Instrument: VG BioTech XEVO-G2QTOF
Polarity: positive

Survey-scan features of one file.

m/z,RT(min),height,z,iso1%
182.962,6.16,1.6e2,-,-
561.282,6.16,1.5e2,-,-
112.517,6.16,1.1e2,-,-
688.246,6.16,1.6e2,-,-
195.990,6.16,1.5e2,-,-
113.016,6.16,1.4e2,-,-
149.932,6.17,1.6e2,-,-
537.213,6.17,1.4e2,-,-
171.146,6.17,1.4e2,-,-
593.206,6.17,1.3e2,-,-
498.227,6.17,1.7e2,-,-
91.503,6.17,1.3e2,-,-
515.217,6.17,3.4e2,-,-
147.929,6.17,2.5e2,-,-
169.120,6.17,1.7e2,-,-
148.059,6.17,1.3e2,-,-
131.531,6.17,1.1e2,-,-
560.275,6.17,3.1e2,-,-
515.232,6.17,3.1e2,-,-
423.289,6.17,2.8e2,-,-
171.139,6.17,1.8e2,-,-
441.294,6.18,3.2e2,-,-
459.313,6.18,1.9e2,-,-
130.963,6.18,2.4e2,-,-
459.307,6.18,2.0e2,1,47
128.950,6.18,1.8e2,-,-
295.224,6.18,1.5e2,-,-
424.284,6.18,1.2e2,-,-
379.334,6.18,1.2e2,-,-
188.957,6.18,2.4e2,-,-
186.962,6.18,1.3e2,-,-
493.185,6.19,3.6e2,-,-
184.987,6.19,2.4e2,-,-
634.312,6.19,1.8e2,-,-
425.300,6.19,1.6e2,-,-
154.989,6.19,1.3e2,-,-
182.985,6.19,1.1e2,-,-
199.991,6.19,1.1e2,-,-
623.194,6.19,3.0e2,-,-
515.228,6.19,2.9e2,1,41
133.100,6.19,1.5e2,-,-
295.232,6.19,1.4e2,-,-
112.518,6.19,1.4e2,-,-
493.191,6.20,3.4e2,-,-
574.268,6.20,2.7e2,-,-
623.206,6.20,2.2e2,-,-
128.946,6.20,1.3e2,-,-
94.043,6.20,1.2e2,-,-
572.256,6.20,2.0e2,-,-
149.931,6.20,1.9e2,-,-
169.123,6.20,1.1e2,-,-
689.363,6.21,2.3e2,-,-
90.504,6.21,1.2e2,-,-
688.257,6.21,1.7e2,-,-
400.338,6.21,1.4e2,-,-
483.211,6.21,1.4e2,-,-
541.215,6.22,4.0e2,-,-
441.302,6.22,3.5e2,-,-
542.206,6.22,1.8e2,-,-
537.252,6.22,1.4e2,-,-
110.024,6.22,1.2e2,-,-
616.296,6.22,1.1e2,-,-
153.129,6.22,1.8e2,-,-
640.168,6.22,1.5e2,-,-
609.174,6.22,3.1e2,-,-
567.155,6.22,1.9e2,-,-
171.995,6.22,1.1e2,-,-
441.311,6.23,1.8e2,-,-
634.295,6.23,1.5e2,-,-
102.033,6.23,1.2e2,-,-
689.349,6.23,3.5e2,1,57
546.241,6.23,2.9e2,-,-
639.160,6.23,1.9e2,-,-
671.347,6.23,1.9e2,-,-
400.353,6.23,1.7e2,-,-
537.260,6.23,1.3e2,-,-
163.039,6.23,3.0e2,-,-
400.362,6.23,2.2e2,-,-
184.986,6.24,2.6e2,-,-
671.339,6.24,1.8e2,-,-
449.108,6.24,1.6e2,-,-
147.932,6.24,1.4e2,-,-
169.123,6.24,1.3e2,-,-
167.142,6.24,1.2e2,-,-
675.239,6.25,3.9e2,-,-
158.003,6.25,1.4e2,-,-
512.189,6.25,1.2e2,-,-
483.197,6.26,1.5e2,-,-
295.221,6.26,1.3e2,-,-
611.157,6.26,1.1e2,-,-
712.181,6.27,1.7e2,-,-
111.522,6.27,1.4e2,-,-
186.955,6.28,1.9e2,-,-
676.231,6.28,1.3e2,-,-
424.291,6.29,2.0e2,-,-
102.034,6.29,1.9e2,-,-
153.126,6.29,2.7e2,-,-
745.324,6.29,2.1e2,-,-
449.103,6.29,1.9e2,-,-
171.149,6.29,1.4e2,-,-
91.503,6.29,1.3e2,-,-
423.297,6.30,3.5e2,-,-
163.036,6.30,2.5e2,-,-
90.509,6.30,1.8e2,-,-
565.213,6.30,1.5e2,-,-
295.220,6.30,1.3e2,-,-
623.208,6.30,1.2e2,-,-
441.303,6.33,1.4e2,-,-
185.153,6.33,1.3e2,-,-
303.563,6.35,3.7e2,-,-
219.174,6.35,3.4e2,-,-
1093.338,6.35,1.9e2,-,-
512.195,6.35,1.6e2,-,-
570.232,6.36,3.3e2,-,-
1071.386,6.36,2.1e2,-,-
304.567,6.36,1.7e2,-,-
90.504,6.37,1.9e2,-,-
139.988,6.37,1.9e2,-,-
184.983,6.37,1.8e2,-,-
623.199,6.37,1.6e2,-,-
113.017,6.37,1.3e2,-,-
567.159,6.37,1.1e2,-,-
171.150,6.38,1.4e2,-,-
153.131,6.38,1.8e2,-,-
295.226,6.38,1.7e2,-,-
544.299,6.39,1.9e2,-,-
190.956,6.39,1.3e2,-,-
158.001,6.39,1.2e2,-,-
111.522,6.39,1.4e2,-,-
593.205,6.39,1.2e2,-,-
500.251,6.40,2.5e2,-,-
517.261,6.40,1.5e2,-,-
481.231,6.40,1.5e2,-,-
188.959,6.40,1.4e2,-,-
171.145,6.40,1.1e2,-,-
544.293,6.41,3.3e2,-,-
566.228,6.41,2.4e2,-,-
153.126,6.41,2.0e2,-,-
580.322,6.41,1.9e2,-,-
537.194,6.41,1.8e2,-,-
567.222,6.41,1.6e2,-,-
501.270,6.41,1.5e2,-,-
127.039,6.41,1.5e2,-,-
111.518,6.41,2.4e2,-,-
544.227,6.41,1.3e2,-,-
509.179,6.42,4.1e2,-,-
566.203,6.42,1.7e2,-,-
130.968,6.42,2.2e2,-,-
459.310,6.42,2.1e2,-,-
199.987,6.42,1.2e2,-,-
528.285,6.43,2.5e2,-,-
186.954,6.43,2.1e2,-,-
672.275,6.43,1.7e2,-,-
537.175,6.43,1.7e2,-,-
515.219,6.43,1.6e2,-,-
672.289,6.43,3.9e2,1,27
594.253,6.43,3.9e2,-,-
710.249,6.43,1.9e2,-,-
297.630,6.43,1.6e2,-,-
156.989,6.43,1.1e2,-,-
689.310,6.44,2.8e2,-,-
163.039,6.44,2.7e2,-,-
710.232,6.44,1.4e2,-,-
102.036,6.44,1.2e2,-,-
517.226,6.45,2.4e2,-,-
153.129,6.45,2.1e2,-,-
276.623,6.45,2.1e2,-,-
674.234,6.46,2.8e2,1,45
147.929,6.46,1.1e2,-,-
407.296,6.46,3.5e2,-,-
710.403,6.46,3.1e2,-,-
425.296,6.46,3.1e2,-,-
419.257,6.46,1.9e2,-,-
530.209,6.46,1.7e2,-,-
691.380,6.49,4.1e2,-,-
555.240,6.49,2.3e2,-,-
505.225,6.49,1.7e2,-,-
547.201,6.49,1.3e2,-,-
710.372,6.50,2.8e2,1,57
171.139,6.50,2.1e2,-,-
541.217,6.50,1.6e2,-,-
692.368,6.50,1.3e2,-,-
169.978,6.51,1.9e2,-,-
618.308,6.51,1.6e2,-,-
148.061,6.51,1.5e2,-,-
246.154,6.52,3.0e2,-,-
111.521,6.52,1.8e2,-,-
184.985,6.53,2.6e2,-,-
128.949,6.53,2.2e2,-,-
147.931,6.53,1.6e2,-,-
199.168,6.53,1.2e2,-,-
110.019,6.53,3.6e2,-,-
163.036,6.53,2.6e2,-,-
536.251,6.53,1.3e2,-,-
90.505,6.54,2.1e2,-,-
139.112,6.54,1.7e2,-,-
182.961,6.54,1.1e2,-,-
186.961,6.54,1.3e2,-,-
157.999,6.54,1.2e2,-,-
449.112,6.54,1.8e2,-,-
